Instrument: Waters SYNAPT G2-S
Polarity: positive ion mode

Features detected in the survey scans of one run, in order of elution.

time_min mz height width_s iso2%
10.97 720.531 3.9e2 24 -
10.97 627.425 3.6e2 9 -
10.99 840.641 1.7e3 4 -
10.99 796.738 6.1e2 12 -
10.99 733.533 4.1e2 67 -
11.01 656.485 6.3e2 6 -
11.01 611.449 5.9e2 8 -
11.01 335.167 4.0e2 29 -
11.01 808.732 3.4e2 9 -
11.02 395.206 6.3e2 16 -
11.02 850.790 4.4e2 14 -
11.05 485.303 3.2e3 17 -
11.05 664.509 1.6e3 9 -
11.05 565.386 1.2e3 30 -
11.05 822.752 8.3e2 24 -
11.05 688.489 7.1e2 12 -
11.05 549.416 6.8e2 13 -
11.05 538.357 6.6e2 6 -
11.05 445.267 6.4e2 13 -
11.05 844.686 5.3e2 14 -
11.05 577.335 4.3e2 25 -
11.05 851.785 4.1e2 32 -
11.05 813.695 4.0e2 6 -
11.05 815.653 3.9e2 12 -
11.05 439.195 3.8e2 34 -
11.07 796.617 2.3e3 3 -
11.07 494.566 2.0e3 6 -
11.07 698.591 5.2e2 7 -
11.07 672.541 4.5e2 7 -
11.07 761.569 3.5e2 13 -
11.09 919.700 3.6e2 11 -
11.09 874.783 3.4e2 32 -
11.10 469.329 2.2e3 16 -
11.10 703.551 5.9e2 21 -
11.10 745.537 4.8e2 20 -
11.10 594.369 4.1e2 32 -
11.10 705.511 3.8e2 6 -
11.10 240.268 3.8e2 7 -
11.12 719.521 6.6e2 32 -
11.12 361.365 6.1e2 27 -
11.14 486.305 8.6e2 17 -
11.14 487.305 4.7e2 13 -
11.14 538.362 3.9e2 14 -
11.14 815.715 3.6e2 12 -
11.15 509.326 7.8e2 8 -
11.15 826.615 4.6e2 7 -
11.15 859.715 4.0e2 22 -
11.15 283.173 3.6e2 6 -
11.17 752.590 1.8e3 4 -
11.17 550.340 3.6e2 6 -
11.19 621.443 4.4e2 18 -
11.19 915.679 3.6e2 10 -
11.21 808.742 4.9e2 18 -
11.21 832.683 4.3e2 8 -
11.21 908.699 4.1e2 21 -
11.21 733.513 3.4e2 28 -
11.22 843.690 7.2e2 6 -
11.22 537.533 3.6e2 6 -
11.24 354.285 4.1e2 65 -
11.24 559.516 3.7e2 10 -
11.24 801.632 3.6e2 40 -
11.26 522.600 5.1e2 12 -
11.26 829.677 4.4e2 10 -
11.26 841.671 4.2e2 27 -
11.26 872.718 3.7e2 43 -
11.26 817.654 3.6e2 10 -
11.26 512.416 3.4e2 39 -
11.27 537.395 1.6e3 7 -
11.27 708.562 1.6e3 6 -
11.27 448.376 9.9e2 5 -
11.27 538.395 7.6e2 6 -
11.27 464.351 6.5e2 7 -
11.27 495.355 5.1e2 10 -
11.27 538.356 4.6e2 15 -
11.27 621.361 4.2e2 36 -
11.27 506.187 3.9e2 17 -
11.27 818.674 3.7e2 21 -
11.29 553.369 2.0e3 8 -
11.29 515.413 7.7e2 10 -
11.29 869.699 5.7e2 47 -
11.29 600.520 4.9e2 8 -
11.29 745.543 3.5e2 10 -
11.29 580.515 3.5e2 10 -
11.29 551.501 3.4e2 36 -
11.32 640.588 3.8e3 6 10
11.32 383.316 1.6e3 8 -
11.32 573.491 8.8e2 9 -
11.32 621.449 6.5e2 14 -
11.32 850.785 6.3e2 42 -
11.32 691.491 6.1e2 15 -
11.32 808.733 5.7e2 29 -
11.32 682.511 5.2e2 36 -
11.32 810.762 4.6e2 8 -
11.32 813.691 4.1e2 13 -
11.32 820.651 3.9e2 36 -
11.32 544.454 3.8e2 11 -
11.32 550.416 3.8e2 21 -
11.34 845.696 7.5e2 59 -
11.34 355.281 4.4e2 8 -
11.34 506.320 3.6e2 6 -
11.34 727.537 3.5e2 12 -
11.34 689.532 3.4e2 35 -
11.35 593.417 4.8e3 8 13
11.35 577.443 2.5e3 8 -
11.35 357.212 7.5e2 89 -
11.35 700.571 4.7e2 16 -
11.35 395.209 4.1e2 4 -
11.35 532.470 3.5e2 4 -
11.37 572.488 2.5e3 8 -
11.37 693.530 1.6e3 12 -
11.37 831.675 5.2e2 22 -
11.37 803.652 5.2e2 20 -
11.39 815.647 4.9e2 41 -
11.39 605.474 4.2e2 12 -
11.41 703.408 7.6e2 10 -
11.41 561.361 4.6e2 9 -
11.41 771.556 4.0e2 15 -
11.41 350.255 3.5e2 17 -
11.42 383.141 1.4e3 6 -
11.42 610.576 9.6e2 5 -
11.42 897.728 4.5e2 7 -
11.42 776.539 4.1e2 26 -
11.42 608.392 3.8e2 7 -
11.42 851.792 3.5e2 19 -
11.44 485.302 3.2e3 4 -
11.44 469.329 2.5e3 5 -
11.44 666.602 5.5e2 20 -
11.44 327.079 5.2e2 5 -
11.44 721.515 4.2e2 13 -
11.44 787.680 3.9e2 14 -
11.44 748.548 3.6e2 8 -
11.44 703.437 3.4e2 14 -
11.46 685.435 7.6e3 7 10
11.46 663.453 7.6e3 7 12
11.46 701.409 5.6e3 7 -
11.46 607.391 5.7e2 7 -
11.46 706.510 3.8e2 16 -
11.46 684.574 3.8e2 24 -
11.46 733.516 3.7e2 16 -
11.46 551.331 3.4e2 5 -
11.47 439.201 8.4e2 5 -
11.47 495.266 6.2e2 8 -
11.47 566.389 5.6e2 12 -
11.47 680.480 5.2e2 12 -
11.47 720.520 4.1e2 16 -
11.49 565.390 6.8e2 6 -
11.51 620.506 1.1e3 4 -
11.51 533.304 4.2e2 12 -
11.51 731.522 3.9e2 25 -
11.51 855.737 3.9e2 38 -
11.51 731.580 3.5e2 14 -
11.53 705.506 6.7e2 18 -
11.53 815.712 3.4e2 27 -
11.54 829.675 3.5e2 12 -
11.56 831.683 7.5e2 19 -
11.56 664.466 5.5e2 6 -
11.56 870.742 4.5e2 11 -
11.56 782.609 4.0e2 32 -
11.56 895.714 3.9e2 47 85
11.56 776.627 3.5e2 16 -
11.56 667.607 3.4e2 18 -
11.59 824.776 7.1e2 11 -
11.59 506.315 6.1e2 17 -
11.59 794.721 5.6e2 17 -
11.59 808.745 5.6e2 9 -
11.59 848.773 5.5e2 10 90
11.59 544.457 5.1e2 14 -
11.59 871.724 4.9e2 16 -
11.59 483.345 3.8e2 12 -
11.59 512.380 3.7e2 82 -
11.59 813.640 3.6e2 15 -
11.59 824.756 3.4e2 8 -
11.59 877.805 3.4e2 18 -
11.59 499.318 3.4e2 15 -
11.61 644.463 6.3e2 11 -
11.61 857.698 5.3e2 34 -
11.64 920.741 5.3e2 24 -
11.64 509.326 5.2e2 5 -
11.66 327.253 6.2e3 5 -
11.66 1019.770 6.2e3 5 16
11.66 1035.746 3.7e3 5 22
11.66 626.659 3.0e3 12 14
11.66 127.112 4.8e2 4 -
11.69 313.186 4.3e2 34 -
11.69 638.556 4.0e2 5 -
11.69 838.788 3.5e2 22 -
11.71 654.606 4.1e2 5 -
11.71 628.670 3.5e2 14 -
11.71 776.531 3.4e2 18 -
11.73 570.597 2.0e3 6 15
11.74 722.550 1.2e3 13 -
11.74 733.521 5.1e2 22 -
11.74 870.702 4.1e2 35 -
11.74 794.721 4.0e2 34 -
11.74 883.713 4.0e2 10 -
11.76 921.737 5.8e2 16 -
11.76 705.499 4.1e2 17 -
11.76 731.578 4.1e2 15 -
11.76 810.628 3.8e2 11 -
11.76 903.726 3.6e2 67 -
